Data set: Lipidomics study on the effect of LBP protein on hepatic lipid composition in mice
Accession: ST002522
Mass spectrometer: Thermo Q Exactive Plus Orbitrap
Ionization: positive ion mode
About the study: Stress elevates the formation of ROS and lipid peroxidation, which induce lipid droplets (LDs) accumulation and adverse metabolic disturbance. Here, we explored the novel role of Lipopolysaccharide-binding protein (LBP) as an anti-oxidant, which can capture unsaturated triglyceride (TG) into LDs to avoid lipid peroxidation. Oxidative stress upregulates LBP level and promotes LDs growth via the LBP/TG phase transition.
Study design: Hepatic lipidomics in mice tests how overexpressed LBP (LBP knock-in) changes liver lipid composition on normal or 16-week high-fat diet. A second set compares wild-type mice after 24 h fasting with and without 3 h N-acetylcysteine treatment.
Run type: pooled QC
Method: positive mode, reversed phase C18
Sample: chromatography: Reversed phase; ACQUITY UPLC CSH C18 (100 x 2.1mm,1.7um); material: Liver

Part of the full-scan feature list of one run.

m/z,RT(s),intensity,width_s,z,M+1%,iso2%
844.6421,660,7.8e6,6,1,71,-
837.6156,660,3.6e6,7,-,-,-
822.5977,660,3.5e6,5,1,41,-
798.6339,660,3.2e6,7,1,62,-
890.6607,660,3.2e6,5,1,47,-
680.4783,660,2.9e6,23,-,-,-
438.4654,660,1.2e6,5,-,-,-
203.6600,660,8.5e5,5,-,-,-
872.6497,661,2.2e6,5,-,-,-
538.5189,662,5.2e6,5,-,-,-
301.2161,662,1.9e6,6,-,-,-
263.2362,663,6.6e6,9,1,22,-
1181.0364,663,5.1e6,4,1,93,-
698.5693,663,4.5e6,8,1,55,-
267.2100,663,4.3e6,5,-,-,-
824.6527,663,3.0e6,8,1,66,-
245.2256,663,2.7e6,9,-,-,-
610.2661,663,2.5e6,4,-,-,-
339.2787,663,2.4e6,3,-,-,-
664.4552,663,2.1e6,23,-,-,-
523.4495,663,1.3e6,6,-,-,-
810.6332,663,9.5e5,6,-,-,-
846.6352,664,9.5e6,7,1,62,-
730.5729,664,8.7e6,5,1,41,-
841.6479,664,5.4e6,7,-,-,-
530.5275,664,3.8e6,6,-,-,-
264.2678,664,3.3e6,4,-,-,-
778.5719,665,1.0e7,6,1,63,-
1234.0160,665,6.7e6,4,1,103,35
301.2302,665,3.1e6,10,-,-,-
828.6462,665,2.5e6,10,-,-,-
720.5533,666,1.1e7,6,1,56,-
663.4531,666,4.1e6,28,-,-,-
793.6112,666,3.3e6,6,-,-,-
777.6158,666,2.2e6,10,-,-,-
666.5923,666,1.9e6,11,-,-,-
1208.0608,666,1.7e6,5,-,-,-
575.5555,666,1.5e6,5,-,-,-
636.2635,667,4.0e6,10,-,-,-
301.2229,667,3.3e6,7,-,-,-
282.9135,667,1.9e6,6,-,-,-
265.2518,667,1.1e6,10,-,-,-
818.6417,668,1.8e6,7,-,-,-
391.2837,668,9.4e5,8,-,-,-
1260.0306,669,1.2e7,8,1,87,40
665.5903,669,7.0e6,13,-,-,-
754.5738,669,5.6e6,11,1,65,-
782.6470,672,2.0e6,4,-,-,-
806.6486,672,2.0e6,13,1,57,-
685.2038,672,8.8e5,14,-,-,-
605.5500,673,4.1e6,8,1,48,-
773.6496,673,3.8e6,6,-,-,-
1492.1263,673,2.6e6,4,-,-,-
684.2031,673,1.0e6,27,-,-,-
592.5658,674,1.6e7,6,1,44,9
756.6328,674,1.2e7,5,1,49,-
574.5541,674,7.5e6,6,1,44,-
822.5990,674,7.4e6,6,1,59,24
665.5092,674,5.1e6,7,1,55,-
717.5402,674,3.7e6,5,1,48,-
614.5477,674,3.3e6,5,1,43,-
874.6655,674,3.2e6,6,1,70,-
812.5430,674,1.5e6,43,-,-,-
788.6680,674,1.3e6,5,-,-,-
740.6174,674,1.2e6,4,-,-,-
1542.1445,674,1.2e6,4,-,-,-
632.4731,674,9.2e5,6,-,-,-
800.6161,674,8.8e5,12,-,-,-
829.6481,674,8.4e5,12,-,-,-
618.5818,675,1.6e7,6,1,48,9
761.6511,675,1.2e7,5,1,40,12
600.5713,675,7.0e6,6,1,46,9
780.5882,675,4.8e6,8,1,49,-
766.5735,675,4.0e6,6,1,62,-
778.6159,675,3.0e6,7,1,47,-
674.5705,675,2.7e6,6,-,-,-
832.6639,675,2.7e6,8,1,69,-
738.6249,675,2.0e6,5,-,-,-
641.5632,675,1.5e6,5,-,-,-
818.5656,675,1.4e6,7,1,58,-
651.5349,675,1.2e6,8,-,-,-
716.5581,675,1.1e6,7,-,-,-
655.5676,675,8.8e5,5,-,-,-
714.5988,676,8.3e6,7,1,43,10
669.5434,676,4.4e6,7,1,57,21
636.6053,676,2.5e6,7,-,-,-
387.2882,676,1.9e6,5,-,-,-
1146.3246,676,1.4e6,5,1,99,91
313.2516,676,8.8e5,4,-,-,-
836.5409,676,8.6e5,32,1,73,-
824.6508,677,6.3e6,8,1,58,20
710.5925,677,5.2e6,5,1,35,-
707.5002,677,4.6e6,5,1,52,23
523.4495,677,2.4e6,8,1,52,-
541.4604,677,2.4e6,5,1,49,-
365.3040,677,2.3e6,5,-,-,-
267.2100,677,1.0e6,6,-,-,-
870.6314,677,9.1e5,8,-,-,-
1484.9165,678,9.7e6,5,1,82,43
1501.9426,678,3.6e6,5,1,93,33
